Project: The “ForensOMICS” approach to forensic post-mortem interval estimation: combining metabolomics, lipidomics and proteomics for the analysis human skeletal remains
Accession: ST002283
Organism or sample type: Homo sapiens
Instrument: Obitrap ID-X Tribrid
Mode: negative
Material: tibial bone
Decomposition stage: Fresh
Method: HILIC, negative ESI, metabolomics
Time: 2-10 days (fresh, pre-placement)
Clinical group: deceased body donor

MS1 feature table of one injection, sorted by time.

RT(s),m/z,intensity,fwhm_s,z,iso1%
765,946.648,9.4e4,11,1,49
765,797.591,6.7e4,16,1,54
765,798.424,2.9e4,15,-,-
766,1026.688,3.5e4,22,-,-
766,642.834,3.3e4,17,-,-
766,640.836,8.1e4,18,-,-
766,646.853,4.9e4,16,-,-
766,376.902,3.7e4,20,-,-
766,462.877,3.4e4,6,-,-
766,628.871,3.3e4,18,-,-
766,598.852,3.3e4,12,-,-
766,766.780,3.0e4,17,-,-
768,452.920,1.5e5,22,-,-
768,370.885,5.2e4,21,-,-
768,832.655,3.2e4,10,-,-
768,360.856,2.9e4,10,-,-
780,981.674,5.5e4,48,1,53
780,895.652,5.5e4,11,-,-
780,1005.794,4.1e4,19,-,-
780,916.670,3.8e4,9,-,-
780,992.637,3.3e4,9,-,-
780,515.894,3.2e4,23,-,-
781,945.645,1.2e5,7,1,69
782,681.505,4.3e4,19,-,-
782,1006.797,3.1e4,18,-,-
782,917.674,3.0e4,11,-,-
783,870.631,1.3e5,12,1,44
783,894.649,8.8e4,13,-,-
783,873.607,7.3e4,19,-,-
783,826.586,3.1e4,20,-,-
784,991.636,4.0e4,15,-,-
784,827.583,3.1e4,19,-,-
785,720.407,3.7e4,20,-,-
787,1070.729,3.7e4,29,-,-
788,913.678,4.5e4,19,-,-
788,873.698,3.1e4,22,1,66
788,838.780,3.0e4,62,-,-
790,987.692,8.8e4,19,-,-
791,936.696,6.4e4,19,1,87
791,989.695,3.5e4,9,1,51
791,502.856,3.3e4,15,-,-
791,1033.682,3.0e4,10,-,-
791,795.591,1.3e5,20,1,53
791,753.544,1.0e5,20,-,-
791,1050.799,6.7e4,15,1,71
792,978.760,1.2e5,19,-,-
792,980.759,6.1e4,18,1,54
792,1094.844,3.6e4,17,-,-
792,1069.730,3.4e4,32,-,-
793,754.547,6.1e4,20,-,-
793,825.584,4.5e4,20,-,-
793,1015.819,2.9e4,9,-,-
794,988.695,6.4e4,19,-,-
794,977.757,1.5e5,19,-,-
794,979.758,1.1e5,19,-,-
794,1091.843,7.2e4,18,1,86
794,1109.854,3.9e4,17,-,-
795,797.591,8.1e4,21,-,-
795,1049.796,6.4e4,19,-,-
795,1052.797,3.5e4,10,-,-
805,798.423,3.5e4,6,-,-
809,979.672,1.1e5,71,1,79
809,988.695,7.0e4,24,1,59
809,936.696,6.8e4,25,-,-
809,727.387,4.3e4,13,1,41
809,1033.682,4.0e4,19,1,70
809,1180.852,3.8e4,8,-,-
809,958.716,3.3e4,22,-,-
816,1078.836,4.7e4,45,-,-
816,937.699,5.6e4,26,1,55
819,987.692,1.1e5,24,-,-
820,913.677,4.8e4,25,-,-
827,1055.773,4.9e4,39,-,-
828,637.321,3.6e4,8,-,-
828,1079.836,3.0e4,26,-,-
830,1120.883,7.7e4,76,-,-
830,875.610,3.6e4,8,-,-
830,1056.775,3.5e4,36,-,-
834,1067.807,3.1e4,40,-,-
836,1077.833,6.6e4,44,-,-
836,751.407,3.5e4,14,-,-
837,1119.880,9.5e4,72,-,-
837,979.757,1.4e5,58,-,-
837,981.759,3.9e4,24,1,38
845,980.759,8.1e4,59,-,-
847,978.759,1.5e5,60,-,-
848,989.789,1.0e5,61,-,-
852,561.346,3.2e4,4,-,-
855,1121.884,4.9e4,61,-,-
855,990.790,4.0e4,64,-,-
860,618.765,2.9e4,2,-,-
861,1110.856,4.0e4,60,-,-
867,1109.853,4.8e4,64,-,-
871,1111.854,4.4e4,57,-,-
872,1015.817,3.1e4,28,-,-
876,1029.832,3.0e4,21,-,-
